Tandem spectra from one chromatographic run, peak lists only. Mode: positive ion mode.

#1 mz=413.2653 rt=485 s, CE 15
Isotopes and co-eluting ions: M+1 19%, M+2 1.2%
> 33 %: 120.0899 145.1001 119.0866 413.2658 149.1317 259.7200 105.0721 344.3625 329.1786 252.1072 401.9081 287.6845 396.2171 280.1816 315.1866 381.2927 164.0870 214.1616 100.0764 171.1160 251.1097 231.9471 353.1744 137.0573 310.2856 183.1144 301.1367 314.1443 323.2655 193.1350 255.1652 339.2707 357.1656 107.0843 200.1497 175.0137

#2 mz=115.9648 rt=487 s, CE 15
> 33 %: 111.7076

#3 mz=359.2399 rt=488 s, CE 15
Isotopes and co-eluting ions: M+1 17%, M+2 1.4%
> 33 %: 359.2401
≤ 8 %: 352.6926 146.1378 278.2916 312.1148 314.0033

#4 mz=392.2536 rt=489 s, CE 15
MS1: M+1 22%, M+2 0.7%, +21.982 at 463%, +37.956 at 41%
> 33 %: 308.1981 149.0234
8–33 %: 148.0912 207.1171 224.1419 333.0920 344.2164 352.8899 392.2492 214.2512 360.8135 102.0892 341.4235 348.2467 315.9319 303.0862 327.0806 174.0664 184.8872
≤ 8 %: 212.1179 251.0678 181.1011 374.3857 382.3371 123.0545 164.9350 331.4050

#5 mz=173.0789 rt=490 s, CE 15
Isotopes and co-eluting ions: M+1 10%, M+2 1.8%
> 33 %: 150.1653 130.0650 136.1012 154.0038 132.0791 136.1089

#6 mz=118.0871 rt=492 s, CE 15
> 33 %: 118.0879

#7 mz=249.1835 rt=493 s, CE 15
> 33 %: 149.0209 192.9162 107.0880 135.0554 149.0262 149.9059
8–33 %: 122.9722

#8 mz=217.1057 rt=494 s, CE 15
> 33 %: 192.1761 174.0890 127.0552 128.0630 184.0382 123.0933 117.9711 177.0260 133.9331

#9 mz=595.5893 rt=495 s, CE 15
> 33 %: 536.2945 310.7965 460.7798 298.1410 381.9457 512.2109 297.0937 339.1021 555.1849 495.2297 396.1678 412.1964 451.1654 294.8706 279.8890 322.8638 340.1363 308.2907 427.7808 557.2155 400.9015 515.1408
8–33 %: 166.0273 149.1249 425.8336 573.1719 230.9355 252.8792 300.8303 366.7915 531.3398 376.1702 457.2083 475.2296 513.2774

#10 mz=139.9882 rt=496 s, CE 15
> 33 %: 113.2549 113.4061 133.1076 132.7232

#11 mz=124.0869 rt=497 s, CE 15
> 33 %: 116.5242

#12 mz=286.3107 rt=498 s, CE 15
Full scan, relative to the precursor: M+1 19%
> 33 %: 123.1041 174.1312 154.0789 120.1504 268.2928 284.3344 243.1676

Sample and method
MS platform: Waters SYNAPT G2-S
